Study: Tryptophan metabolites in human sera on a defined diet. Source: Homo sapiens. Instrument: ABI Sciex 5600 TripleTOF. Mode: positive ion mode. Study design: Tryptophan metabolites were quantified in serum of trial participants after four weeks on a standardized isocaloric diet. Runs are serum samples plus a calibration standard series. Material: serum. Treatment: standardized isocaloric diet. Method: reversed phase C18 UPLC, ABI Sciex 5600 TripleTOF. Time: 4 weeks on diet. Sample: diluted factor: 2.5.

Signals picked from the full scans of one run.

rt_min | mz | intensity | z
16.91 | 236.191 | 2.4e2 | -
16.91 | 153.141 | 2.2e2 | -
16.91 | 207.194 | 1.2e2 | -
16.91 | 69.998 | 8.0e1 | -
16.94 | 341.202 | 1.5e2 | -
16.94 | 435.400 | 1.2e2 | -
16.98 | 394.343 | 1.6e2 | -
17.06 | 67.033 | 4.4e2 | -
17.06 | 53.016 | 3.4e2 | -
17.06 | 52.021 | 2.9e2 | -
17.06 | 55.044 | 2.7e2 | -
17.06 | 80.055 | 2.5e2 | -
17.06 | 401.380 | 1.4e2 | -
17.06 | 378.368 | 1.3e2 | -
17.06 | 385.352 | 1.0e2 | -
17.06 | 118.133 | 1.0e2 | -
17.06 | 54.035 | 8.2e1 | -
17.06 | 279.126 | 6.9e1 | -
17.06 | 393.257 | 6.4e1 | -
17.06 | 92.044 | 6.0e1 | -
17.06 | 283.206 | 5.3e1 | -
17.06 | 165.107 | 4.7e1 | -
17.06 | 253.245 | 4.0e1 | -
17.10 | 436.393 | 8.3e2 | 1
17.10 | 343.325 | 7.8e2 | 2
17.10 | 399.815 | 7.0e2 | -
17.10 | 447.434 | 5.3e2 | 1
17.10 | 291.299 | 4.1e2 | 1
17.10 | 319.231 | 3.8e2 | -
17.10 | 410.810 | 3.7e2 | 2
17.10 | 309.312 | 3.6e2 | -
17.10 | 384.318 | 3.6e2 | 2
17.10 | 337.204 | 3.5e2 | -
17.10 | 358.174 | 3.1e2 | -
17.10 | 419.363 | 3.1e2 | -
17.10 | 390.819 | 2.8e2 | -
17.10 | 371.402 | 2.8e2 | -
17.10 | 405.378 | 2.6e2 | 2
17.10 | 443.381 | 2.6e2 | -
17.10 | 451.429 | 2.5e2 | -
17.10 | 186.076 | 2.4e2 | -
17.10 | 496.402 | 2.4e2 | -
17.10 | 441.347 | 2.3e2 | -
17.10 | 326.415 | 2.2e2 | -
17.10 | 489.408 | 2.1e2 | -
17.10 | 228.219 | 2.1e2 | -
17.10 | 336.317 | 2.0e2 | -
17.10 | 385.388 | 2.0e2 | -
17.10 | 487.358 | 1.9e2 | -
17.10 | 412.320 | 1.9e2 | 2
17.10 | 205.106 | 1.9e2 | -
17.10 | 429.423 | 1.9e2 | -
17.10 | 365.844 | 1.8e2 | -
17.10 | 219.198 | 1.8e2 | -
17.10 | 477.448 | 1.8e2 | -
17.10 | 310.317 | 1.8e2 | -
17.10 | 432.438 | 1.7e2 | -
17.10 | 371.142 | 1.7e2 | -
17.10 | 424.827 | 1.7e2 | -
17.10 | 424.323 | 1.7e2 | -
17.10 | 300.177 | 1.6e2 | -
17.10 | 311.289 | 1.6e2 | -
17.10 | 445.369 | 1.6e2 | -
17.10 | 241.277 | 1.5e2 | -
17.10 | 433.412 | 1.5e2 | -
17.10 | 427.290 | 1.4e2 | -
17.10 | 408.299 | 1.3e2 | -
17.10 | 223.191 | 1.3e2 | -
17.10 | 361.208 | 1.3e2 | -
17.10 | 431.405 | 1.3e2 | -
17.10 | 167.086 | 1.3e2 | -
17.10 | 469.413 | 1.3e2 | -
17.10 | 169.139 | 1.3e2 | -
17.10 | 497.483 | 1.2e2 | -
17.10 | 463.434 | 1.2e2 | -
17.10 | 394.298 | 1.2e2 | -
17.10 | 383.333 | 1.2e2 | -
17.10 | 275.196 | 1.2e2 | -
17.10 | 342.318 | 1.1e2 | -
17.10 | 405.417 | 1.1e2 | -
17.10 | 220.135 | 1.1e2 | -
17.10 | 226.205 | 1.0e2 | -
17.10 | 245.254 | 1.0e2 | -
17.10 | 194.141 | 1.0e2 | -
17.10 | 296.290 | 9.6e1 | -
17.10 | 188.073 | 9.4e1 | -
17.10 | 342.820 | 9.2e1 | -
17.10 | 164.159 | 8.8e1 | -
17.10 | 221.176 | 8.3e1 | -
17.10 | 143.971 | 7.5e1 | -
17.10 | 199.115 | 6.7e1 | -
17.10 | 182.980 | 6.3e1 | -
17.10 | 417.415 | 5.1e1 | -
17.14 | 68.016 | 6.3e2 | -
17.14 | 217.128 | 2.3e2 | -
17.14 | 150.141 | 1.8e2 | -
17.14 | 398.383 | 1.3e2 | -
17.14 | 317.142 | 1.3e2 | -
17.14 | 400.812 | 8.4e1 | -
17.14 | 103.964 | 5.2e1 | -
